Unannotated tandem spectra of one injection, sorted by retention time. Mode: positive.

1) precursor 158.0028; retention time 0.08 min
55.935:128
78.997:108
97.008:435
106.992:492
125.002:999
128.951:133
135.945:63
146.961:73
153.956:41

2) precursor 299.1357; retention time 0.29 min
104.070:48
136.048:66
153.100:336
167.115:45
195.110:999
196.107:50
209.105:61
209.126:217
239.116:173
263.136:66

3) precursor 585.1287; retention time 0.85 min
193.017:999
211.028:752
221.012:90
239.022:577
257.033:629
339.054:111
357.065:202
385.059:492
403.070:770
404.075:74

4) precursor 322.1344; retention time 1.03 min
188.071:47
207.054:39
233.070:35
277.093:45
303.141:999
304.144:236
322.134:93

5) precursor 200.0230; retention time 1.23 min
56.965:431
84.960:221
100.991:707
112.991:205
119.002:581
131.002:288
158.997:340
176.981:497
177.007:999
195.018:402

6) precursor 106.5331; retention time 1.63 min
56.965:999
69.070:221
74.975:45
75.010:122
77.007:49
83.025:78
84.015:379
92.031:61
93.020:117
97.991:72

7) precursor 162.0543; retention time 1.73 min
56.965:100
84.960:689
102.970:164
113.036:53
120.981:80
139.052:59
139.982:115
143.997:59
144.081:999
145.084:184

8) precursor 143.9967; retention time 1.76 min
56.965:43
84.960:999
99.044:74
102.970:215
120.981:78

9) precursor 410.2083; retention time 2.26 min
70.065:43
351.189:111
391.194:999
392.197:353
410.206:535

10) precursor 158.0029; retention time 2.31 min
55.935:48
78.997:80
97.008:449
106.992:430
125.003:999
128.951:53
146.961:35

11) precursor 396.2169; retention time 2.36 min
121.008:152
123.023:239
147.023:125
149.039:233
193.065:967
205.091:808
212.080:132
219.081:204
263.107:116
396.219:999

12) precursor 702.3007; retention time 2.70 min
163.028:117
189.043:98
207.054:222
233.070:386
251.080:177
277.095:315
303.111:89
321.122:83
497.227:999
498.230:109

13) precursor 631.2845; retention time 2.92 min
163.028:290
189.043:277
207.054:525
233.070:907
251.080:403
277.095:672
321.122:239
365.148:122
585.280:999
586.282:129

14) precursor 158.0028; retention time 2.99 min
78.997:76
97.008:434
106.992:421
125.002:999

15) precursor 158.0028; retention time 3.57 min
78.997:79
97.008:433
106.992:420
125.002:999

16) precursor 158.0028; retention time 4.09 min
78.997:77
97.008:441
106.992:420
125.002:999

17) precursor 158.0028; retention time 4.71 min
57.070:32
78.997:78
97.008:436
102.091:41
106.992:422
125.002:999

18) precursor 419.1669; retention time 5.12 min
337.112:50
355.125:59
364.131:37
373.136:526
374.139:40
391.146:999
392.150:75
409.157:119
414.162:50

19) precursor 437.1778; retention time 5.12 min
373.136:227
391.147:999
392.150:86
396.153:41
409.158:111
414.164:167
432.176:49

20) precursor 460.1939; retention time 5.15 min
337.112:33
373.135:177
391.146:999
392.149:84
396.151:58
409.157:86
414.162:171

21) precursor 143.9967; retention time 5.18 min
56.965:142
70.013:168
79.018:999
84.960:350
88.023:425
98.096:44
102.970:78
120.024:61
121.966:170
122.019:69

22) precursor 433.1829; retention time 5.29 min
351.128:81
369.140:107
378.146:135
387.151:802
387.653:106
388.154:69
405.162:999
406.165:96
423.172:96
428.178:44

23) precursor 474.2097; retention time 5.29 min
173.132:40
351.128:50
369.140:54
387.151:425
388.155:34
405.162:999
406.165:75
410.167:61
423.172:80
428.178:141

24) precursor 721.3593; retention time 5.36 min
89.060:38
232.979:53
250.989:82
387.151:245
405.162:999
406.165:75
423.173:125
583.350:73
601.360:145
699.325:36

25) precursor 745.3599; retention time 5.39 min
250.989:95
351.128:53
369.141:63
387.151:562
388.155:47
405.162:999
406.165:98
423.173:109
583.349:90
601.360:100

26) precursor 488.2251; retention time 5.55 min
231.174:50
365.144:58
383.156:69
401.167:538
402.170:51
419.178:999
420.181:97
424.183:52
437.188:100
442.194:116

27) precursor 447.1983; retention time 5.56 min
365.144:109
383.156:151
392.161:157
392.663:62
401.167:999
401.669:82
402.170:85
419.177:987
420.181:87
437.188:100

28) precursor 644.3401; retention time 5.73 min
56.965:75
59.050:78
154.932:293
172.943:999
190.953:704
195.959:360
213.969:281
521.260:128
539.271:513
557.282:122

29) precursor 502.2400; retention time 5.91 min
201.164:100
379.159:72
397.171:110
415.183:727
416.186:61
433.193:999
434.196:86
438.198:54
451.204:97
456.209:87

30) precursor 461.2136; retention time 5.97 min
379.159:135
397.172:175
406.177:224
406.679:89
415.183:999
415.685:86
416.186:105
433.193:859
434.196:95
451.204:84

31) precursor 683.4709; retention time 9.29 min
59.050:217
220.911:62
275.110:499
276.732:57
415.273:70
457.277:999
485.308:86
683.470:776

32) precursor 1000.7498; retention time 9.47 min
71.086:36
89.060:51
95.086:46
199.169:560
227.201:999
228.205:45
255.232:917
256.236:48
283.263:492
284.265:38

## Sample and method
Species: Homo sapiens
Acquired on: Q Exactive
Study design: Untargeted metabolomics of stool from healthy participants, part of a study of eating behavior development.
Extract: ethanol-water (9:1)
Material: stool
Clinical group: healthy
Method: C18 RP-UHPLC, Q Exactive, positive mode
Dataset: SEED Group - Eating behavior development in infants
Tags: Metabolomics
MassIVE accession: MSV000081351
